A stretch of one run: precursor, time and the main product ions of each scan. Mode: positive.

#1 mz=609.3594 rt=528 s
strong (>30%): 609.3604
medium (5-30%): 99.0834 135.1190 155.0390 166.1284 175.1334 265.2608 268.3010 360.2043 371.2413

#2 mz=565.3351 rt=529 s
strong (>30%): 565.3351
medium (5-30%): 80.9461 162.1015 179.9193 241.8397 282.2792 283.2821 307.1509 310.3341 441.1883

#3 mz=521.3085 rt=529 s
strong (>30%): 521.3135
medium (5-30%): 122.0157 166.0978 193.0187 203.0346 213.1355 294.7589 346.8942 352.9595 443.1315

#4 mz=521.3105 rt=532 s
strong (>30%): 521.3106
medium (5-30%): 101.0651 134.9731 155.0374 193.0889 224.0726 275.1234 291.9352 299.0699 409.1959

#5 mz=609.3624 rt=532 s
strong (>30%): 609.3568
medium (5-30%): 115.0846 130.0909 137.1053 140.0671 231.1637 255.1605 276.9912 284.8165 556.3853

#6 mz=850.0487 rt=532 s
strong (>30%): 283.2654 808.0007
medium (5-30%): 245.9408 265.2612 431.9459 547.5251 563.9779 675.9785 809.0058 850.0501

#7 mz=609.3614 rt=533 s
strong (>30%): 609.3643
medium (5-30%): 90.9672 99.0782 117.0944 125.1355 150.1404 271.0388 291.2327 312.2989 337.1035

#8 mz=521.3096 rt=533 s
strong (>30%): 521.3040
medium (5-30%): 83.0089 89.0025 99.0438 155.0032 190.9026 225.0524 329.0770 518.2247 518.3252

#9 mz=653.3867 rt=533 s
strong (>30%): 264.2703 337.1082 653.3838
medium (5-30%): 199.0618 252.2778 282.2844 338.1122 359.1617 614.6218 634.6952

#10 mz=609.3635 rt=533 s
strong (>30%): 609.3646
medium (5-30%): 108.0919 161.0677 175.1351 190.9026 223.1364 243.1246 265.2226 273.1301 503.3438

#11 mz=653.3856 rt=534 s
strong (>30%): 264.2675 653.3904
medium (5-30%): 110.0333 284.2975 291.2114 337.1068 615.6218 632.6412 633.6434 634.6426

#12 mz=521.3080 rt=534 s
strong (>30%): 521.3088
medium (5-30%): 127.9827 153.9761 192.9821 193.0014 224.0581 299.0587 337.1128 350.0992 518.3877

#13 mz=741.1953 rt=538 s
strong (>30%): 299.0643
medium (5-30%): 147.0656 149.0469 225.0427 281.0493 300.0663 359.0267 415.0371 429.0917 503.1090

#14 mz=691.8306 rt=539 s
strong (>30%): 81.0303 87.0445 99.0802 108.0867 117.0929 157.1255 233.1765
medium (5-30%): 79.0650 115.0754 175.1337

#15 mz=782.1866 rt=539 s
strong (>30%): 372.0985 782.1871
medium (5-30%): 149.0434 167.0532 225.0455 227.0426 245.0199 299.0666 360.0278 373.0992

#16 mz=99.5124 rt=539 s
strong (>30%): 97.0100
medium (5-30%): 84.9945 88.0030 89.0049 98.0053

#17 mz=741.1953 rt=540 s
strong (>30%): 299.0642 300.0634 359.0296
medium (5-30%): 149.0451 167.0556 239.0973 355.0726 415.0388 429.0917 503.1044

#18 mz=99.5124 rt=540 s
strong (>30%): 88.0053 97.0100 98.0070
medium (5-30%): 89.0034

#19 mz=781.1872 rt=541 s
strong (>30%): 225.0499 693.9976 781.1909
medium (5-30%): 205.9225 224.0602 285.0117 300.0592 355.0689 371.0979 429.0909

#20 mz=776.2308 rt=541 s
strong (>30%): 266.9999 299.0604 355.0708 371.1037 372.1082 693.9890
medium (5-30%): 281.0543 285.0142 503.1118 504.1069

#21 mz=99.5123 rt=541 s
strong (>30%): 88.0040 97.0084
medium (5-30%): 78.9955 87.9904 92.9470 98.0083

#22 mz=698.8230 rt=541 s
strong (>30%): 81.0319 117.0915 157.1262 215.1505 380.2495 409.2641 409.7678 437.2762 447.2949 621.4157

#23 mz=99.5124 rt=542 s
strong (>30%): 78.9994 88.0039 97.0092 98.0054
medium (5-30%): 78.9851 88.0826 88.1133
weak (<5%): 88.0510

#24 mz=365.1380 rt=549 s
strong (>30%): 365.1402
medium (5-30%): 125.1337 176.9900 223.0878 231.0271 243.1084 313.3348 347.2823 363.1419 363.2408

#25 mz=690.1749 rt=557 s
strong (>30%): 81.0308 87.0427 99.0809 108.0860 117.0911 166.1288 175.1362
medium (5-30%): 115.0758 137.1070 621.4116

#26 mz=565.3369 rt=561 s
strong (>30%): 565.3367
medium (5-30%): 244.8883 282.2824 300.3141 309.3335 310.3163 311.3224 328.3386 339.8916
weak (<5%): 81.0716

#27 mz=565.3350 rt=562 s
strong (>30%): 565.3366
medium (5-30%): 281.2982 282.2796 295.1534 310.3065 327.3449
weak (<5%): 299.3054 309.3225 337.1097 543.0258

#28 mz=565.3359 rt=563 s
strong (>30%): 565.3357
medium (5-30%): 111.0399 155.0347 202.0780 281.2927 309.3292 310.3132 311.3132 493.2385
weak (<5%): 210.0859

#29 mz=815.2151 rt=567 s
strong (>30%): 149.0452 239.0969 299.0649 355.0720 359.0328
medium (5-30%): 167.0559 300.0652 344.9747 356.0706 357.0737

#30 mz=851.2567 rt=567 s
strong (>30%): 267.0019 299.0648 355.0703 371.1024 807.9983
medium (5-30%): 223.0652 281.0544 285.0117 359.0226 445.1211

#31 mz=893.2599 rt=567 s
strong (>30%): 225.0460 281.0492 285.0092 299.0603 355.0711 359.0306 371.1047 429.0886 445.1189
medium (5-30%): 167.0564

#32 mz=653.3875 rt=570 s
strong (>30%): 337.1081 653.3897
medium (5-30%): 165.0948 264.2745
weak (<5%): 118.9955 227.0897 413.2427 556.5610 632.6412 650.4094

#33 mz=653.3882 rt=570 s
strong (>30%): 337.1066 653.3864
medium (5-30%): 338.1133
weak (<5%): 99.0446 227.0903 264.2688 339.1138 416.3805 591.9573 650.5483

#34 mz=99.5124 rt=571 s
strong (>30%): 88.0050 97.0114
medium (5-30%): 87.0049

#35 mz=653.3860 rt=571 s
strong (>30%): 337.1049 653.3858
medium (5-30%): 227.0891 264.2737 338.1121
weak (<5%): 199.0932 242.8476 404.0644 614.5164 643.5612

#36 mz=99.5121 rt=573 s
strong (>30%): 79.0000 88.0032 97.0098
medium (5-30%): 78.9098 79.0284 87.9850 89.0009 98.0043

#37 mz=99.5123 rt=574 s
strong (>30%): 88.0029 97.0093
medium (5-30%): 79.9954 83.9962 89.0059 98.0064

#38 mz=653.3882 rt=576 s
strong (>30%): 653.3878
medium (5-30%): 337.1070 633.6478
weak (<5%): 141.0642 157.0889 177.1231 215.1500 276.1339 369.1876 632.6199

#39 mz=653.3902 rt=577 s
strong (>30%): 653.3862
medium (5-30%): 337.1038 338.1066
weak (<5%): 110.0625 245.0277 255.1280 353.3237 375.0470 460.2484 595.3234

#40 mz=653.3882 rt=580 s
strong (>30%): 653.3892
medium (5-30%): 264.2652 337.1046
weak (<5%): 139.0379 177.0414 257.1295 309.1251 338.1017 350.3427 651.4306

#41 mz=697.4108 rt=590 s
strong (>30%): 697.4094
medium (5-30%): 170.9943 179.0008 223.0964 225.0399 227.0298 529.2606 694.6842 695.3975 695.5640

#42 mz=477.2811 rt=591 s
strong (>30%): 477.2809
medium (5-30%): 117.0573 118.0863 125.0592 170.0572 173.0092 183.0592 365.1599 401.1959 419.2350

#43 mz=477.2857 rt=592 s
strong (>30%): 477.2853
medium (5-30%): 85.0231 149.0589
weak (<5%): 81.0723 97.0259 111.1164 142.0169 147.0008 240.8858 396.2036

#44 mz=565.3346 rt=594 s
strong (>30%): 565.3367
medium (5-30%): 265.2556 282.2790 299.3083
weak (<5%): 140.0415 267.2773 285.2804 310.3053 327.3400 463.2095

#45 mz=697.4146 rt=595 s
strong (>30%): 697.4108
medium (5-30%): 190.9075 536.3394 695.5609
weak (<5%): 175.1386 188.8807 258.1342 359.1626 405.0017 608.3420

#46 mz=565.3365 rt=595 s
strong (>30%): 565.3365
medium (5-30%): 282.2771 309.3284 310.3144
weak (<5%): 143.0759 149.0424 187.1445 260.0460 265.2583 281.2979

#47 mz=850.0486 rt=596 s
strong (>30%): 807.9987
medium (5-30%): 99.0820 209.0764 245.9365 246.9207 265.2529 475.2265 563.9786 675.9659 809.0071

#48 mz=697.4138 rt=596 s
strong (>30%): 697.4151
medium (5-30%): 79.0589 87.0559 190.9019 199.0638 271.1101 295.1074 301.1640 377.8232 695.5670

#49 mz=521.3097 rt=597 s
strong (>30%): 521.3132
medium (5-30%): 149.0465 172.0341 190.8988 208.9064 267.0058 299.0667
weak (<5%): 177.0979 192.8769 290.0891

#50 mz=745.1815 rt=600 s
strong (>30%): 745.1733
medium (5-30%): 380.2508 741.4424 742.4565
weak (<5%): 208.9063 273.1649 389.2516 409.2619 741.3408 743.4496

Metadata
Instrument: maXis
Run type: blank
Title: CMI - UVA Fecal Metabolomics 10.11.2018
Accession: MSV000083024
